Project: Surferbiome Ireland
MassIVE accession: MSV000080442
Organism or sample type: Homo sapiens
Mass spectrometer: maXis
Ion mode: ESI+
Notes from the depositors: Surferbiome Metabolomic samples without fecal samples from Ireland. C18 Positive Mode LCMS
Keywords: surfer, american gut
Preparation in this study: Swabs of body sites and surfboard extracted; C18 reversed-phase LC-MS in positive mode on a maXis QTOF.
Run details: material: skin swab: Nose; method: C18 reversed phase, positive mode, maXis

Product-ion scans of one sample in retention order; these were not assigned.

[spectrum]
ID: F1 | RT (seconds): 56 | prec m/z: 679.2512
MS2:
149.062 / 3.5
157.010 / 3.4
186.033 / 3.1
188.076 / 3.5
202.891 / 3.9
205.106 / 4.2
207.012 / 3.0
212.765 / 4.1
227.198 / 3.9
233.076 / 3.1
250.254 / 3.1
257.204 / 3.8
263.046 / 4.2
289.206 / 4.0
295.056 / 3.0
303.038 / 4.0
337.104 / 82.1
338.110 / 27.2
364.181 / 3.2
365.136 / 100.0
365.212 / 3.1
366.140 / 28.6
367.138 / 10.6
433.041 / 3.1
582.233 / 3.3

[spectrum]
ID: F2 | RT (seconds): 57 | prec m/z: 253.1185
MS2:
88.037 / 19.8
95.083 / 24.3
99.041 / 18.5
99.117 / 15.3
105.035 / 14.7
105.957 / 12.1
111.074 / 20.1
112.082 / 14.7
113.132 / 22.4
120.082 / 19.8
121.038 / 15.3
139.107 / 19.5
145.102 / 15.0
152.071 / 18.5
163.149 / 17.9
166.082 / 16.9
175.080 / 15.6
177.085 / 18.2
179.005 / 16.6
179.069 / 15.6
184.097 / 15.0
195.140 / 21.4
199.100 / 13.1
208.111 / 15.6
209.096 / 17.6
210.995 / 13.7
217.116 / 18.2
219.119 / 16.9
225.058 / 16.6
231.760 / 13.4
235.104 / 17.6
237.080 / 17.6
237.117 / 13.1
237.223 / 15.0
249.011 / 13.4
253.117 / 100.0

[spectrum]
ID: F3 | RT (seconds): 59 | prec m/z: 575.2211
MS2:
128.072 / 12.8
164.919 / 10.1
174.079 / 11.3
176.968 / 14.0
182.076 / 15.7
188.069 / 14.0
211.096 / 9.9
222.098 / 13.5
224.021 / 11.8
226.112 / 13.0
233.085 / 14.5
234.078 / 13.5
261.057 / 16.4
261.114 / 21.7
261.140 / 14.9
262.118 / 14.0
265.137 / 12.3
334.015 / 15.4
337.105 / 100.0
337.197 / 14.9
338.108 / 47.7
339.127 / 11.3
351.147 / 15.7
356.145 / 14.9
365.133 / 78.3
366.137 / 28.0
366.190 / 11.3
367.138 / 14.0
376.228 / 11.6
387.234 / 10.1
403.051 / 11.6
413.090 / 11.1
445.229 / 12.8
472.279 / 10.1
504.051 / 12.0
572.208 / 10.4

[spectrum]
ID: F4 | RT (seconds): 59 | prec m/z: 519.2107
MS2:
116.069 / 15.7
132.103 / 14.3
135.016 / 19.3
144.084 / 16.0
146.059 / 12.7
147.071 / 13.0
166.097 / 14.9
169.085 / 15.4
174.147 / 16.2
176.915 / 13.5
187.097 / 17.6
188.070 / 82.7
195.060 / 17.9
205.096 / 100.0
205.154 / 16.2
206.098 / 14.3
207.097 / 19.3
225.127 / 14.1
233.077 / 14.1
244.125 / 13.5
255.136 / 15.1
260.171 / 13.5
261.102 / 16.2
263.200 / 17.4
272.150 / 12.4
281.173 / 12.1
300.176 / 12.4
302.101 / 14.3
310.089 / 14.3
332.125 / 18.7
337.103 / 60.6
338.109 / 15.7
344.102 / 14.1
365.135 / 24.0
482.093 / 13.8
485.157 / 12.7

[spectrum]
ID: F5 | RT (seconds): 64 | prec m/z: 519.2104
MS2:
97.883 / 13.0
121.066 / 13.0
128.092 / 12.0
146.059 / 21.9
147.055 / 12.4
149.056 / 10.2
163.076 / 11.0
170.061 / 11.0
184.091 / 9.6
184.882 / 15.5
188.071 / 100.0
189.075 / 11.2
205.098 / 74.3
207.112 / 18.5
209.076 / 11.4
215.027 / 10.4
227.120 / 10.2
228.089 / 11.0
256.064 / 14.3
274.062 / 12.7
284.100 / 11.6
287.147 / 10.0
307.147 / 19.1
308.146 / 9.8
311.049 / 9.8
311.260 / 10.8
333.042 / 11.0
337.104 / 36.6
340.106 / 10.8
341.085 / 10.4
341.151 / 10.4
361.088 / 10.4
365.133 / 24.1
443.063 / 10.2
498.492 / 17.1
517.162 / 10.2

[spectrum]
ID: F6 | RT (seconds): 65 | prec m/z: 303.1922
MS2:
85.027 / 25.4
86.094 / 22.5
97.106 / 29.1
102.053 / 23.4
109.103 / 30.3
115.089 / 48.4
116.068 / 58.6
128.069 / 25.0
133.097 / 30.3
137.060 / 61.9
138.064 / 40.6
139.110 / 20.5
143.103 / 20.1
144.064 / 20.9
172.059 / 59.0
173.094 / 19.3
189.090 / 52.4
191.148 / 22.1
209.064 / 20.9
215.106 / 27.1
239.180 / 19.7
240.157 / 28.3
249.086 / 21.3
249.199 / 25.4
251.094 / 23.4
257.070 / 23.8
258.094 / 41.4
263.075 / 26.6
283.176 / 20.9
286.150 / 27.5
286.162 / 21.7
286.169 / 30.7
287.174 / 24.6
301.176 / 19.7
301.203 / 20.5
303.189 / 100.0

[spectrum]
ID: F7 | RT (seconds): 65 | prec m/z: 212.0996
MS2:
96.080 / 4.5
102.993 / 3.8
105.033 / 43.7
106.043 / 3.9
110.035 / 3.4
111.080 / 4.2
119.084 / 4.0
121.066 / 3.6
126.058 / 3.1
127.987 / 4.7
133.099 / 3.4
135.079 / 6.8
137.133 / 4.7
139.070 / 3.8
148.002 / 3.6
149.060 / 100.0
150.063 / 15.5
151.038 / 7.6
153.065 / 4.3
167.071 / 3.7
167.116 / 4.5
180.060 / 3.2
183.051 / 4.1
183.148 / 3.3
193.119 / 3.0
194.114 / 3.9
195.062 / 3.9
195.107 / 3.5
196.134 / 3.2

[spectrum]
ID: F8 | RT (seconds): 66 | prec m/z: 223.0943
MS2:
88.108 / 18.2
111.042 / 23.2
111.968 / 20.9
120.081 / 25.9
121.104 / 19.0
123.080 / 24.3
125.098 / 25.9
127.075 / 18.6
129.994 / 26.6
135.099 / 29.7
135.120 / 18.6
137.022 / 12.5
139.079 / 17.9
145.090 / 14.5
158.013 / 21.7
159.966 / 22.4
164.114 / 25.5
166.080 / 19.0
166.123 / 17.1
167.078 / 26.2
168.043 / 14.8
177.099 / 19.4
179.146 / 13.7
182.992 / 20.5
183.062 / 21.7
183.100 / 23.2
183.924 / 20.5
189.109 / 12.2
198.126 / 21.3
203.044 / 24.0
204.073 / 17.5
205.085 / 11.8
206.060 / 21.7
206.120 / 17.9
206.150 / 25.5
223.096 / 100.0

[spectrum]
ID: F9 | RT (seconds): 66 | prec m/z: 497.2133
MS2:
118.076 / 7.8
133.049 / 5.8
137.061 / 6.5
150.077 / 4.9
167.072 / 9.6
172.812 / 6.5
181.074 / 9.3
185.081 / 11.0
186.076 / 5.5
187.059 / 4.7
188.068 / 8.1
194.053 / 4.7
197.050 / 4.6
205.100 / 6.1
210.126 / 6.4
214.049 / 6.8
215.112 / 5.6
230.066 / 5.3
235.092 / 5.3
261.104 / 5.2
262.073 / 6.7
277.058 / 5.6
285.103 / 5.6
287.073 / 4.8
294.954 / 4.7
295.152 / 5.1
299.123 / 9.0
314.195 / 5.2
330.164 / 5.3
332.154 / 4.9
337.105 / 100.0
338.107 / 21.0
339.118 / 8.3
346.995 / 5.1
365.134 / 19.1
482.473 / 4.7

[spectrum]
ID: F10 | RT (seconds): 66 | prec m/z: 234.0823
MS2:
95.050 / 68.0
104.039 / 60.0
110.068 / 58.7
126.098 / 53.3
134.101 / 62.7
136.062 / 68.0
139.072 / 84.0
146.974 / 82.7
151.116 / 45.3
153.117 / 85.3
160.988 / 70.7
177.111 / 41.3
181.104 / 52.0
183.105 / 72.0
190.133 / 100.0
192.944 / 53.3
193.981 / 94.6
197.114 / 44.0
198.772 / 70.7
199.092 / 70.7
201.114 / 74.7
201.148 / 61.3
207.052 / 66.7
211.049 / 86.7
212.070 / 36.0
215.789 / 57.3
215.999 / 52.0
216.034 / 42.7
217.104 / 89.4
219.051 / 81.3
221.089 / 85.3
227.954 / 41.3
231.893 / 57.3
234.080 / 90.7

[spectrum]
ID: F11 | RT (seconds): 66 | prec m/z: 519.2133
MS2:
129.100 / 10.2
149.058 / 12.6
170.058 / 11.3
177.111 / 11.6
188.070 / 100.0
188.113 / 10.2
189.073 / 30.0
195.043 / 11.5
200.984 / 9.1
203.894 / 12.2
205.097 / 92.0
206.099 / 8.5
207.109 / 10.9
227.057 / 10.5
229.012 / 10.9
233.072 / 9.8
243.108 / 14.4
259.953 / 10.9
279.027 / 11.6
281.140 / 9.4
283.133 / 8.1
306.147 / 8.1
313.160 / 10.2
315.108 / 8.7
319.097 / 8.1
324.017 / 11.1
337.105 / 16.6
341.037 / 12.2
345.183 / 12.0
355.096 / 9.1
365.139 / 20.3
399.070 / 10.2
407.052 / 9.6
430.113 / 8.1
433.178 / 9.4
517.132 / 11.5

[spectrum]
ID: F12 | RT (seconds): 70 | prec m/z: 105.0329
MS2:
84.959 / 28.3
105.032 / 100.0

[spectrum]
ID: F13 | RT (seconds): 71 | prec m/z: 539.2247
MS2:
149.058 / 10.6
205.171 / 8.8
223.055 / 8.1
223.097 / 8.8
224.088 / 9.3
225.113 / 24.0
226.115 / 7.9
236.982 / 8.8
237.019 / 7.9
245.074 / 9.9
253.086 / 10.3
295.155 / 11.3
300.145 / 8.9
315.140 / 8.1
332.099 / 12.1
333.132 / 7.9
336.905 / 7.9
337.104 / 100.0
337.152 / 9.6
338.111 / 41.3
339.124 / 8.1
343.170 / 8.3
345.050 / 7.8
353.091 / 7.6
358.119 / 9.3
363.127 / 9.9
365.132 / 26.5
371.152 / 7.8
372.229 / 9.4
380.032 / 8.6
399.094 / 8.3
411.088 / 8.3
424.099 / 9.9
437.088 / 9.3
475.208 / 14.3
481.316 / 9.9

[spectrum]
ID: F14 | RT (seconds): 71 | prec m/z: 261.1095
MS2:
86.095 / 8.6
123.103 / 13.3
125.099 / 13.3
130.048 / 10.2
132.099 / 10.6
136.849 / 8.6
137.094 / 9.4
142.056 / 14.5
145.093 / 18.0
149.095 / 14.1
153.092 / 11.9
157.085 / 14.1
160.988 / 11.5
168.104 / 8.4
169.134 / 9.2
185.104 / 9.4
192.073 / 8.8
200.024 / 10.4
202.976 / 8.6
207.139 / 28.6
208.137 / 12.5
214.145 / 8.6
215.030 / 9.6
215.056 / 9.8
219.024 / 10.2
227.127 / 9.6
227.164 / 20.9
243.030 / 9.4
243.122 / 12.7
243.164 / 10.4
243.195 / 11.5
244.116 / 13.5
244.735 / 12.1
245.071 / 8.6
245.105 / 10.0
261.108 / 100.0

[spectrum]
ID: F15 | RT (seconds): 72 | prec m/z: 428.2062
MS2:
101.062 / 23.7
114.090 / 100.0
114.115 / 17.2
115.094 / 21.7
116.082 / 17.2
116.985 / 23.4
149.056 / 24.7
179.074 / 25.4
183.100 / 15.8
186.030 / 19.2
189.019 / 21.3
194.128 / 14.1
197.103 / 21.7
198.974 / 15.8
201.114 / 18.2
203.126 / 18.9
205.097 / 16.5
207.057 / 15.8
218.140 / 15.5
221.071 / 15.5
225.115 / 16.8
249.111 / 13.7
257.099 / 20.6
259.156 / 15.5
267.156 / 17.2
269.138 / 17.9
270.134 / 18.6
313.097 / 18.2
315.013 / 13.7
315.119 / 16.5
334.164 / 18.2
348.078 / 15.1
348.115 / 21.7
355.216 / 15.8
371.171 / 19.6
391.266 / 23.7

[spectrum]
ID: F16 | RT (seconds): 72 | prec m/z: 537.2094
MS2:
141.088 / 9.8
144.115 / 10.6
188.066 / 7.3
194.888 / 7.2
195.079 / 7.8
205.094 / 7.2
206.080 / 7.9
206.106 / 9.5
213.015 / 6.6
218.084 / 9.3
221.207 / 8.7
222.065 / 7.6
223.095 / 10.9
225.110 / 24.4
234.154 / 9.7
243.123 / 7.5
246.136 / 6.6
247.082 / 7.0
261.060 / 6.8
266.108 / 9.4
281.146 / 8.7
303.180 / 11.2
312.193 / 8.5
315.949 / 7.8
332.150 / 8.5
337.107 / 100.0
338.107 / 33.6
345.132 / 7.6
349.095 / 6.5
365.134 / 7.9
372.091 / 7.5
379.137 / 6.5
381.106 / 6.5
424.013 / 7.6
443.193 / 8.1
503.065 / 9.5

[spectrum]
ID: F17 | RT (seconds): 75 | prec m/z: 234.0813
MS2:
90.946 / 30.1
95.047 / 39.8
102.973 / 46.0
105.030 / 47.8
115.073 / 41.6
115.111 / 40.7
136.949 / 25.7
149.027 / 54.0
159.102 / 35.4
160.054 / 25.7
165.900 / 27.4
169.015 / 34.5
176.033 / 49.6
177.055 / 67.3
177.116 / 34.5
181.083 / 43.4
182.031 / 15.0
197.013 / 54.0
198.084 / 40.7
199.096 / 48.7
205.037 / 42.5
207.077 / 39.8
211.943 / 55.7
217.108 / 34.5
217.137 / 19.5
218.037 / 34.5
218.119 / 38.9
227.924 / 53.1
234.084 / 100.0

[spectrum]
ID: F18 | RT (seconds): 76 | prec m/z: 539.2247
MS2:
85.033 / 8.4
110.014 / 9.8
110.885 / 7.1
135.146 / 10.7
149.058 / 8.1
163.965 / 9.8
185.085 / 7.5
201.080 / 9.2
217.075 / 8.9
223.103 / 7.4
225.112 / 15.3
227.121 / 8.4
229.120 / 10.1
255.019 / 9.5
267.156 / 7.5
285.070 / 10.5
310.068 / 10.7
315.121 / 8.3
318.139 / 7.2
337.105 / 100.0
337.158 / 11.6
338.106 / 14.9
343.159 / 7.4
357.216 / 6.9
366.138 / 23.2
378.112 / 6.9
379.102 / 6.9
383.084 / 8.3
383.134 / 15.5
394.971 / 8.7
435.158 / 9.2
473.109 / 9.0
484.374 / 8.1
487.165 / 9.2
522.233 / 9.3
522.724 / 8.4

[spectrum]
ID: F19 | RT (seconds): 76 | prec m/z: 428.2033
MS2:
114.091 / 100.0
114.108 / 18.2
115.092 / 19.8
120.080 / 10.3
130.087 / 12.9
149.058 / 13.1
183.095 / 12.6
187.029 / 13.9
188.069 / 12.6
189.101 / 10.0
191.181 / 14.6
201.069 / 10.0
215.062 / 11.3
218.078 / 9.5
225.055 / 12.9
225.106 / 14.1
251.180 / 13.1
267.118 / 16.5
267.149 / 12.9
267.172 / 15.7
273.079 / 10.8
305.062 / 11.3
315.112 / 13.9
316.139 / 11.3
321.046 / 18.0
327.126 / 11.6
330.168 / 10.5
346.059 / 13.1
382.116 / 13.1
387.117 / 13.6
390.119 / 13.1
399.116 / 10.5
409.398 / 10.5
410.194 / 17.2
411.157 / 11.6
426.280 / 12.6

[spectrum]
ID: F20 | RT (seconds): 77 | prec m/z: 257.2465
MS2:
85.101 / 26.5
93.069 / 27.7
98.063 / 57.2
104.106 / 28.3
105.033 / 39.8
111.045 / 32.5
111.082 / 23.5
114.090 / 25.9
117.093 / 32.5
123.043 / 25.9
125.058 / 27.1
133.062 / 35.5
137.054 / 28.3
139.114 / 39.2
141.091 / 36.1
147.113 / 24.7
159.004 / 35.5
163.074 / 69.9
164.082 / 44.0
166.908 / 33.7
177.095 / 34.9
179.112 / 28.3
181.126 / 26.5
185.144 / 42.2
194.089 / 41.0
194.122 / 41.6
196.033 / 36.1
199.065 / 35.5
207.086 / 34.3
210.178 / 31.9
213.119 / 30.7
220.218 / 39.2
227.072 / 39.2
238.223 / 32.5
239.143 / 55.4
257.245 / 100.0

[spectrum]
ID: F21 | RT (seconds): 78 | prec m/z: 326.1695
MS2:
89.057 / 62.7
110.073 / 51.0
114.092 / 100.0
118.082 / 39.2
119.108 / 91.1
133.145 / 54.9
135.116 / 43.1
138.101 / 45.1
139.096 / 63.7
155.111 / 46.1
156.074 / 75.5
157.073 / 50.0
168.089 / 51.0
172.027 / 52.0
176.099 / 53.9
181.085 / 79.4
183.100 / 49.0
185.984 / 65.7
193.044 / 52.9
200.117 / 72.5
201.077 / 81.4
206.980 / 53.9
212.009 / 45.1
223.992 / 52.9
236.175 / 54.9
243.213 / 54.9
255.982 / 51.0
261.115 / 70.6
267.130 / 64.7
273.151 / 48.0
282.040 / 51.0
289.061 / 43.1
307.186 / 40.2
309.208 / 58.8
310.165 / 40.2
311.165 / 49.0

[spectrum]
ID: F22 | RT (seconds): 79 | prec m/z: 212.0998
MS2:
82.103 / 5.0
93.067 / 5.3
99.039 / 4.2
104.093 / 4.7
105.033 / 43.6
106.038 / 5.5
107.084 / 5.4
109.061 / 6.1
110.039 / 4.2
125.087 / 5.0
127.111 / 4.2
135.081 / 4.1
135.118 / 4.7
143.110 / 5.5
147.077 / 5.7
149.059 / 100.0
150.062 / 12.1
151.039 / 4.7
151.061 / 5.0
152.110 / 4.5
153.053 / 5.5
155.108 / 4.1
163.040 / 5.2
165.049 / 3.9
167.067 / 4.4
168.071 / 4.9
169.119 / 4.0
175.040 / 4.4
175.117 / 4.6
177.093 / 4.0
183.124 / 4.0
195.071 / 4.5
195.108 / 5.4
199.078 / 5.4
210.181 / 4.5
212.101 / 8.0

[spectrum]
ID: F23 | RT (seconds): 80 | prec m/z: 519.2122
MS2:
130.055 / 5.0
146.058 / 5.6
149.061 / 8.3
159.089 / 6.6
159.114 / 8.1
161.160 / 6.8
179.000 / 5.9
187.064 / 3.8
188.070 / 100.0
188.789 / 5.2
189.074 / 13.0
190.081 / 4.9
191.115 / 5.8
205.097 / 65.5
206.098 / 6.8
207.109 / 4.8
207.790 / 5.5
245.064 / 5.1
249.136 / 7.3
261.118 / 4.6
262.111 / 8.1
270.134 / 4.9
303.107 / 5.9
307.114 / 4.8
309.141 / 4.4
327.166 / 4.8
333.205 / 4.8
337.105 / 19.7
338.107 / 6.1
353.240 / 4.5
360.186 / 6.2
363.134 / 4.5
365.156 / 5.3
375.049 / 4.6
385.094 / 4.6
472.197 / 4.1

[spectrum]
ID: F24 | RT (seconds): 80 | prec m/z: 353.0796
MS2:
100.874 / 28.9
114.091 / 28.0
118.086 / 33.5
120.082 / 24.8
129.100 / 26.6
142.120 / 28.9
151.040 / 22.9
156.077 / 21.1
157.077 / 26.1
165.054 / 19.3
172.066 / 31.6
180.078 / 25.2
181.083 / 18.3
183.033 / 27.1
183.104 / 40.8
187.064 / 24.8
188.074 / 26.1
193.058 / 20.2
193.088 / 17.9
205.097 / 30.3
233.075 / 30.7
234.118 / 19.3
241.076 / 18.3
249.083 / 28.4
256.946 / 22.0
257.035 / 22.5
272.166 / 23.9
277.128 / 33.9
295.101 / 24.3
321.110 / 24.3
331.187 / 18.8
336.067 / 23.4
346.063 / 18.8
351.136 / 18.8
351.213 / 34.9
353.082 / 100.0

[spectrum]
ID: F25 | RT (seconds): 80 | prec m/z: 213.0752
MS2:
87.041 / 38.6
100.075 / 35.3
105.031 / 28.5
108.051 / 30.9
108.864 / 34.8
117.054 / 22.2
125.059 / 23.7
125.064 / 24.2
125.071 / 30.0
135.115 / 30.0
140.044 / 26.1
141.088 / 31.9
149.058 / 46.9
149.092 / 30.9
150.065 / 68.6
151.042 / 46.4
151.116 / 37.2
152.041 / 26.6
153.092 / 25.1
154.058 / 24.2
156.070 / 26.1
165.054 / 25.1
167.064 / 21.7
168.073 / 27.1
168.101 / 32.9
177.095 / 26.6
178.997 / 37.2
180.116 / 27.1
183.030 / 25.6
192.070 / 28.0
194.075 / 25.1
195.062 / 36.7
195.123 / 24.6
197.013 / 32.4
202.028 / 28.0
213.074 / 100.0

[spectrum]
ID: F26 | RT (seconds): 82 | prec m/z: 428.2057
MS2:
88.114 / 15.4
105.037 / 19.7
114.092 / 100.0
116.071 / 18.0
149.060 / 35.6
151.062 / 10.4
183.102 / 38.0
188.072 / 15.4
205.117 / 21.2
208.148 / 19.7
209.082 / 14.2
216.116 / 14.5
218.149 / 11.6
221.982 / 11.6
223.088 / 13.3
225.115 / 19.4
227.102 / 14.8
233.075 / 13.6
247.054 / 11.6
247.179 / 13.0
250.091 / 13.3
255.120 / 17.4
257.134 / 20.9
268.079 / 11.3
268.877 / 9.0
280.091 / 11.6
289.037 / 9.9
299.151 / 12.2
311.189 / 14.5
345.124 / 17.1
371.209 / 12.2
373.058 / 15.6
382.030 / 10.1
384.119 / 15.6
409.096 / 17.1
426.234 / 11.3

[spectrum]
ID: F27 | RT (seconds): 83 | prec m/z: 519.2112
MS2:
75.986 / 6.8
85.047 / 4.8
123.951 / 6.5
132.076 / 7.3
149.057 / 7.2
159.088 / 11.6
163.075 / 11.2
169.077 / 7.1
181.091 / 7.6
188.071 / 87.3
189.072 / 14.6
197.078 / 6.6
202.147 / 5.4
205.097 / 100.0
206.101 / 12.3
207.107 / 11.2
217.078 / 4.8
234.102 / 4.4
237.123 / 5.1
241.054 / 6.3
273.079 / 5.0
291.173 / 4.8
307.149 / 5.7
315.126 / 5.3
337.108 / 10.4
338.109 / 5.4
357.110 / 5.1
359.191 / 4.8
363.093 / 5.0
365.136 / 5.8
389.150 / 4.8
408.140 / 5.2
435.075 / 4.4
460.500 / 5.8
463.089 / 6.9
509.134 / 5.4

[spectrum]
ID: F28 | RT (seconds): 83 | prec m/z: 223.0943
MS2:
74.981 / 2.7
97.098 / 25.6
113.969 / 6.7
120.080 / 20.6
128.897 / 2.7
135.000 / 23.8
135.046 / 13.5
135.079 / 22.9
141.963 / 19.7
147.065 / 22.9
149.068 / 32.3
151.023 / 26.0
157.117 / 28.2
161.061 / 20.2
166.126 / 17.9
167.101 / 19.7
170.074 / 16.1
179.087 / 22.0
183.095 / 22.0
186.101 / 15.2
188.145 / 13.0
189.136 / 24.7
205.078 / 22.9
205.188 / 17.0
206.149 / 9.4
211.058 / 25.1
223.097 / 100.0

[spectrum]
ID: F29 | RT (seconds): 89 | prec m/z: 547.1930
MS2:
97.128 / 4.1
139.049 / 3.8
143.112 / 5.1
173.128 / 6.5
188.075 / 3.8
197.013 / 4.4
198.053 / 4.5
201.119 / 3.8
202.093 / 7.2
221.130 / 4.7
223.106 / 5.4
231.110 / 4.4
233.078 / 22.7
234.094 / 5.3
235.958 / 4.1
238.893 / 5.2
245.011 / 4.5
248.026 / 3.9
251.038 / 5.3
269.125 / 5.6
313.058 / 4.0
313.846 / 5.4
332.907 / 4.5
335.171 / 4.0
337.104 / 100.0
338.108 / 16.1
343.148 / 4.8
352.214 / 4.0
365.137 / 4.0
369.117 / 4.6
387.138 / 4.4
391.042 / 4.0
393.148 / 4.2
409.068 / 4.4
444.148 / 4.5
544.901 / 6.3

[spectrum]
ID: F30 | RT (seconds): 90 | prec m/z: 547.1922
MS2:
149.061 / 3.2
155.081 / 4.4
163.073 / 3.8
164.936 / 6.0
167.103 / 3.9
185.090 / 5.1
188.068 / 4.5
205.097 / 5.4
218.137 / 3.2
232.123 / 3.3
232.163 / 3.4
233.078 / 10.9
234.051 / 4.6
234.087 / 7.9
236.013 / 4.0
236.096 / 4.3
251.098 / 3.9
261.119 / 3.6
286.706 / 4.9
289.138 / 4.9
297.119 / 3.6
317.197 / 4.1
326.953 / 3.7
329.092 / 3.5
331.151 / 4.3
334.174 / 4.5
337.008 / 3.9
337.105 / 100.0
338.107 / 25.9
338.249 / 3.2
365.138 / 3.7
366.136 / 5.9
407.052 / 4.3
409.053 / 3.5
443.214 / 3.5
526.991 / 3.9

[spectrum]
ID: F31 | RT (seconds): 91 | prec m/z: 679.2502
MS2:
117.157 / 3.2
163.076 / 5.7
164.075 / 6.3
202.933 / 3.0
243.096 / 3.2
322.937 / 3.5
337.104 / 46.8
338.107 / 13.4
339.107 / 3.4
339.179 / 3.6
340.967 / 3.1
364.048 / 3.4
365.135 / 100.0
366.139 / 23.2
366.198 / 3.4
367.142 / 6.2
422.193 / 4.4
431.012 / 3.2

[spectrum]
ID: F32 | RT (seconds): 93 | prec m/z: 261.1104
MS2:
91.098 / 63.8
98.064 / 90.4
107.084 / 51.8
127.118 / 62.6
129.100 / 47.0
133.108 / 75.9
143.993 / 63.8
144.956 / 62.6
150.057 / 75.9
159.099 / 55.4
163.030 / 100.0
171.087 / 69.9
172.945 / 48.2
173.118 / 66.2
174.064 / 62.6
180.022 / 68.6
180.065 / 69.9
181.084 / 63.8
183.095 / 73.5
185.115 / 50.6
186.071 / 69.9
189.126 / 66.2
197.046 / 57.8
201.125 / 63.8
203.052 / 59.0
204.059 / 56.6
205.120 / 60.2
209.115 / 60.2
215.065 / 65.1
217.082 / 65.1
225.183 / 62.6
227.181 / 77.1
245.121 / 50.6
245.233 / 54.2
249.105 / 47.0
258.945 / 85.5

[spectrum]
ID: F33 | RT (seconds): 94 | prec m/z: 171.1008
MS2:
81.066 / 54.4
93.071 / 49.1
95.878 / 36.6
97.034 / 36.6
99.041 / 46.4
106.023 / 37.5
106.070 / 61.6
111.080 / 42.8
113.058 / 54.4
124.033 / 70.6
126.102 / 45.5
137.063 / 39.3
143.076 / 37.5
146.045 / 77.7
148.033 / 65.2
148.973 / 52.7
153.045 / 35.7
153.087 / 55.4
154.090 / 42.8
155.066 / 51.8
155.113 / 34.8
168.037 / 58.1
169.044 / 47.3
171.098 / 100.0

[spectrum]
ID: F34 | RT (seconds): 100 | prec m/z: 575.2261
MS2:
107.076 / 16.3
120.082 / 18.6
149.056 / 14.4
150.838 / 16.3
164.080 / 17.7
199.072 / 15.2
205.128 / 16.3
215.019 / 17.7
223.059 / 15.0
224.036 / 14.1
225.160 / 15.8
227.019 / 16.1
233.087 / 15.0
251.161 / 21.9
253.102 / 12.5
260.152 / 14.7
261.108 / 14.1
296.116 / 16.6
305.049 / 15.0
313.072 / 16.1
317.013 / 14.4
318.377 / 17.7
337.104 / 100.0
338.109 / 27.4
339.139 / 15.5
342.154 / 13.0
342.651 / 19.1
365.136 / 92.2
366.139 / 22.4
366.207 / 22.7
370.934 / 13.0
385.090 / 13.3
413.122 / 12.7
418.083 / 15.0
418.131 / 12.7
555.232 / 13.9

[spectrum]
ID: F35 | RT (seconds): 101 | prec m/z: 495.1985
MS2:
115.037 / 4.1
137.096 / 5.0
150.079 / 5.4
167.062 / 4.3
167.071 / 3.9
167.078 / 5.6
170.057 / 4.9
181.075 / 11.5
182.071 / 4.2
185.081 / 24.1
186.090 / 9.8
194.056 / 4.9
195.099 / 4.5
198.019 / 4.4
199.926 / 6.3
209.073 / 5.8
239.148 / 3.9
261.105 / 4.6
293.202 / 4.0
297.092 / 4.1
299.106 / 4.0
317.127 / 4.1
331.068 / 4.2
335.055 / 5.2
335.120 / 5.2
337.105 / 100.0
338.109 / 15.3
339.108 / 4.9
347.131 / 6.9
350.273 / 4.0
351.110 / 4.2
352.064 / 5.5
365.122 / 5.1
369.129 / 5.4
381.191 / 4.7
403.231 / 4.8

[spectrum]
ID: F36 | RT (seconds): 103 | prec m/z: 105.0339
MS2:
99.850 / 3.1
105.033 / 100.0

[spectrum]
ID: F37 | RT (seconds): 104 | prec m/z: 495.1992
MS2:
105.035 / 6.8
133.046 / 5.7
143.108 / 5.4
154.057 / 6.4
181.084 / 9.8
185.081 / 34.4
186.086 / 5.8
189.060 / 6.3
225.058 / 5.6
227.095 / 10.3
249.086 / 6.0
251.098 / 7.0
251.121 / 5.1
263.079 / 5.1
265.149 / 5.1
274.089 / 6.5
282.071 / 7.5
283.026 / 5.3
283.161 / 6.0
293.080 / 5.7
293.124 / 5.4
295.129 / 5.7
297.167 / 5.4
298.248 / 5.6
301.987 / 5.2
311.114 / 5.0
315.126 / 7.1
317.134 / 5.6
320.150 / 5.8
335.739 / 6.7
337.104 / 100.0
338.108 / 33.5
339.108 / 5.0
357.167 / 5.2
383.104 / 7.2
433.278 / 6.7

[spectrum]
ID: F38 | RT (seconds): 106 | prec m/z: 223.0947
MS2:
95.080 / 8.4
104.059 / 19.2
123.076 / 14.6
138.047 / 26.0
140.037 / 17.6
142.855 / 2.3
149.063 / 20.3
163.093 / 13.4
164.138 / 15.7
166.126 / 17.2
167.106 / 13.4
172.110 / 12.6
177.074 / 20.7
178.128 / 21.8
182.984 / 16.9
187.113 / 16.9
192.043 / 20.3
205.137 / 14.6
206.152 / 11.9
207.140 / 17.6
223.096 / 100.0

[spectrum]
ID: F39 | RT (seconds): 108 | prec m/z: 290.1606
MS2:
80.944 / 36.8
110.071 / 38.7
123.043 / 73.5
130.051 / 100.0
132.101 / 38.7
133.101 / 39.4
137.066 / 38.1
139.039 / 34.8
139.109 / 38.1
141.091 / 54.2
146.064 / 37.4
150.065 / 35.5
158.113 / 38.1
165.056 / 34.2
176.054 / 51.0
176.078 / 38.7
177.054 / 63.2
179.077 / 38.7
183.030 / 41.3
197.053 / 36.8
218.088 / 38.1
230.102 / 51.6
230.165 / 43.9
237.111 / 40.0
240.151 / 36.8
244.159 / 38.1
247.135 / 36.8
254.153 / 36.8
254.841 / 37.4
255.028 / 34.8
255.126 / 41.3
256.150 / 35.5
266.052 / 34.8
271.198 / 38.1
272.226 / 36.1
290.162 / 98.7

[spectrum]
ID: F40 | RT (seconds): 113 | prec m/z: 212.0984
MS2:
89.055 / 3.9
99.045 / 5.1
103.058 / 4.9
105.032 / 26.0
106.043 / 6.6
109.061 / 4.4
117.929 / 3.6
123.045 / 3.0
133.103 / 4.5
137.024 / 4.6
141.051 / 3.7
145.016 / 4.1
147.113 / 3.5
148.971 / 4.4
149.034 / 4.6
149.059 / 100.0
150.064 / 19.4
153.055 / 4.4
153.096 / 5.0
155.064 / 4.2
158.974 / 3.8
167.072 / 8.4
167.101 / 4.1
169.093 / 3.5
170.118 / 3.5
175.109 / 3.0
177.061 / 5.0
193.091 / 4.9
193.160 / 3.5
195.099 / 3.7
195.117 / 7.3
197.013 / 4.4
212.102 / 4.3
